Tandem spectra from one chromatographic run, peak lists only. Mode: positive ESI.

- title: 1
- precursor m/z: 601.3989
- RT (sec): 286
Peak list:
288.196, 43
289.204, 7
312.195, 10
314.212, 100
315.213, 19
$$$$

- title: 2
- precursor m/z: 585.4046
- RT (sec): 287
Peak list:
159.070, 4
288.195, 44
289.200, 6
296.200, 31
297.204, 13
298.216, 100
299.218, 17
300.199, 7
$$$$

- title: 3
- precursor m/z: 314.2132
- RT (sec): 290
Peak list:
146.060, 7
158.060, 10
159.068, 44
162.054, 13
172.075, 28
175.062, 21
183.065, 7
184.075, 26
186.085, 7
188.070, 12
196.076, 9
198.092, 8
312.203, 9
314.211, 100
$$$$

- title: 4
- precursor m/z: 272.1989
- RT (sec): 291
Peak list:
142.063, 7
159.067, 34
160.074, 13
169.084, 7
172.074, 18
173.079, 18
175.062, 23
184.076, 20
185.079, 17
186.090, 10
187.103, 6
231.216, 5
270.185, 32
272.199, 100
$$$$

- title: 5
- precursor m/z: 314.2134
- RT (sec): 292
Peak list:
158.061, 8
159.068, 44
160.074, 8
162.055, 10
172.076, 27
174.057, 6
175.062, 21
184.075, 17
186.087, 6
188.070, 14
198.091, 10
216.104, 7
296.200, 6
314.211, 100
$$$$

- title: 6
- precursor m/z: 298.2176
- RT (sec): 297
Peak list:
159.068, 31
160.071, 6
168.080, 5
172.077, 23
173.083, 7
175.063, 3
184.075, 33
185.083, 18
186.089, 8
198.092, 4
199.101, 3
210.090, 6
296.201, 18
298.216, 100
$$$$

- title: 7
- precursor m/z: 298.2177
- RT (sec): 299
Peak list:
159.070, 41
160.070, 2
168.086, 3
172.075, 31
173.087, 7
184.076, 42
185.084, 20
186.090, 8
198.092, 5
199.098, 4
210.093, 3
254.155, 2
296.203, 9
298.217, 100
$$$$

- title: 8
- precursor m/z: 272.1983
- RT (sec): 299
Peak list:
81.071, 11
158.185, 10
159.067, 51
172.076, 18
173.078, 11
174.086, 12
175.065, 30
184.077, 29
186.059, 14
188.059, 13
189.079, 23
258.147, 14
270.181, 23
272.201, 100
$$$$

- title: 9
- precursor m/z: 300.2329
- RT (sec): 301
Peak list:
159.068, 34
160.075, 6
168.080, 3
172.076, 20
173.080, 6
184.076, 22
185.083, 16
186.091, 5
198.092, 5
298.217, 68
300.233, 100
$$$$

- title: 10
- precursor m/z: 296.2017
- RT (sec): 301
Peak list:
145.052, 6
159.068, 40
160.073, 5
168.083, 12
172.077, 30
173.086, 8
184.076, 100
185.082, 52
186.089, 17
198.093, 11
210.090, 7
211.106, 5
212.108, 4
296.201, 29
$$$$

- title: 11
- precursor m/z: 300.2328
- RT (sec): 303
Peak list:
159.069, 37
160.071, 4
168.081, 3
172.076, 20
173.082, 4
184.076, 21
185.082, 10
186.091, 6
198.090, 4
298.217, 51
300.233, 100
$$$$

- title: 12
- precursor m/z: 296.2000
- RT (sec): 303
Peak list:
159.067, 48
160.075, 5
168.082, 22
172.077, 17
183.066, 9
184.076, 100
185.083, 39
186.093, 12
196.077, 8
198.092, 12
210.096, 9
296.198, 23
$$$$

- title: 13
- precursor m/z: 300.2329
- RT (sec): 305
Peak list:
159.069, 33
160.073, 3
168.081, 3
172.077, 14
173.084, 3
184.076, 19
185.082, 9
186.090, 5
298.217, 49
300.233, 100
$$$$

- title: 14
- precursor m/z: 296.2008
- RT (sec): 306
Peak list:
159.068, 29
168.081, 11
172.076, 22
173.089, 5
184.076, 100
185.085, 29
186.091, 13
198.093, 8
213.112, 5
296.199, 10
$$$$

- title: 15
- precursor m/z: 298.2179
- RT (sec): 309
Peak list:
159.069, 30
160.072, 4
168.082, 7
172.076, 20
173.084, 4
184.077, 34
185.084, 24
186.089, 7
198.092, 3
199.093, 2
298.218, 100
$$$$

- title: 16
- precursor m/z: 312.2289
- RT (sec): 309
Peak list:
146.061, 17
159.068, 64
160.077, 10
172.076, 42
174.057, 15
175.064, 74
184.076, 23
186.063, 12
188.071, 28
198.090, 33
199.098, 10
226.121, 11
310.217, 11
312.232, 100
$$$$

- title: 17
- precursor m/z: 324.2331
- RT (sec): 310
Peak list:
146.028, 14
159.068, 26
160.074, 26
172.078, 53
173.081, 10
184.077, 31
185.084, 17
186.092, 18
190.030, 8
198.089, 32
199.095, 18
211.102, 8
256.171, 9
324.231, 100
$$$$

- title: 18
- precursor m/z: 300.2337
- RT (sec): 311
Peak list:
159.069, 36
160.073, 4
168.082, 3
172.077, 19
173.082, 5
184.076, 26
185.083, 14
186.090, 7
198.092, 3
298.217, 61
300.234, 100
$$$$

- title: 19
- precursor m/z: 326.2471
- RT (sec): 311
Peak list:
130.066, 3
159.068, 31
160.073, 6
172.075, 49
173.079, 14
174.079, 4
183.070, 4
184.076, 18
185.083, 7
186.093, 6
198.091, 26
199.092, 7
324.232, 40
326.247, 100
$$$$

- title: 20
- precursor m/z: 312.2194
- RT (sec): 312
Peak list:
146.061, 44
159.067, 29
160.075, 16
172.078, 33
174.056, 19
175.064, 77
176.069, 26
183.069, 34
184.074, 85
185.081, 24
188.071, 49
198.091, 100
212.110, 21
240.133, 20
$$$$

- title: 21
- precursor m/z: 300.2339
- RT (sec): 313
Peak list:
159.068, 37
160.074, 4
168.082, 2
172.076, 22
173.082, 3
184.076, 20
185.082, 11
186.089, 6
198.091, 2
298.217, 49
300.234, 100
$$$$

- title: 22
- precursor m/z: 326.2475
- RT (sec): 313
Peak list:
159.066, 21
160.073, 9
168.083, 2
172.075, 35
173.086, 10
183.069, 3
184.076, 13
185.083, 7
190.034, 3
198.092, 16
199.099, 7
200.103, 2
324.231, 40
326.247, 100
$$$$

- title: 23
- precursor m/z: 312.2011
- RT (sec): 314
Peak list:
146.059, 33
158.061, 22
159.071, 19
162.054, 17
172.074, 37
174.055, 23
175.062, 100
176.063, 20
183.063, 17
184.076, 48
188.069, 46
189.073, 18
198.091, 81
216.106, 23
$$$$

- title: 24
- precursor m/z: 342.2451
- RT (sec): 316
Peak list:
145.054, 8
158.060, 7
159.066, 28
160.071, 12
172.076, 13
173.076, 8
175.063, 6
183.063, 13
184.076, 14
196.077, 11
198.097, 16
226.128, 9
340.224, 15
342.244, 100
$$$$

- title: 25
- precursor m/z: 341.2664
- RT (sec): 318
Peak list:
158.057, 15
159.070, 100
160.078, 14
162.060, 19
172.077, 49
173.089, 17
175.064, 29
176.070, 15
183.063, 14
184.081, 24
188.074, 33
198.088, 22
200.102, 15
324.232, 23
$$$$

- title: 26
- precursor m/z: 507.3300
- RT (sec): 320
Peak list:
97.066, 8
111.081, 17
115.071, 8
135.116, 44
136.116, 10
153.129, 100
154.136, 11
171.139, 89
172.141, 10
230.113, 9
243.083, 7
335.116, 7
463.220, 8
507.327, 56
$$$$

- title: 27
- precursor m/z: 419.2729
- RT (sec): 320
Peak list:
146.061, 7
155.066, 6
187.986, 10
201.966, 5
234.964, 6
278.951, 5
289.010, 23
290.016, 10
293.137, 9
301.011, 5
307.021, 18
339.224, 6
365.178, 6
419.277, 100
$$$$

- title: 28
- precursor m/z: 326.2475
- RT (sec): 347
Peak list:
118.064, 8
146.026, 17
159.068, 29
160.074, 16
168.086, 8
172.052, 8
184.076, 33
185.080, 19
186.078, 9
190.033, 13
198.083, 10
199.104, 11
221.104, 8
326.245, 100
$$$$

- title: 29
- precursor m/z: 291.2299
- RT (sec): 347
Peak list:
147.068, 8
148.067, 9
162.056, 6
174.061, 7
175.061, 24
176.066, 15
179.109, 15
188.071, 23
189.070, 8
198.089, 8
202.083, 7
207.107, 9
288.200, 44
289.200, 100
$$$$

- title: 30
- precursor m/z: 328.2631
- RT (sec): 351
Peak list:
145.126, 4
159.068, 24
160.077, 4
172.077, 22
173.078, 4
175.063, 3
184.077, 14
185.083, 12
186.090, 3
190.036, 6
229.137, 4
305.130, 4
326.251, 35
328.263, 100
$$$$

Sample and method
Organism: Pseudomonas aeruginosa
Mass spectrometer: microTOF LC
Preparation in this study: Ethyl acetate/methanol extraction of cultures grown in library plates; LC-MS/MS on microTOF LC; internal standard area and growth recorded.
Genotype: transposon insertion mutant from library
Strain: PA14
Extract: ethyl acetate/methanol
Project: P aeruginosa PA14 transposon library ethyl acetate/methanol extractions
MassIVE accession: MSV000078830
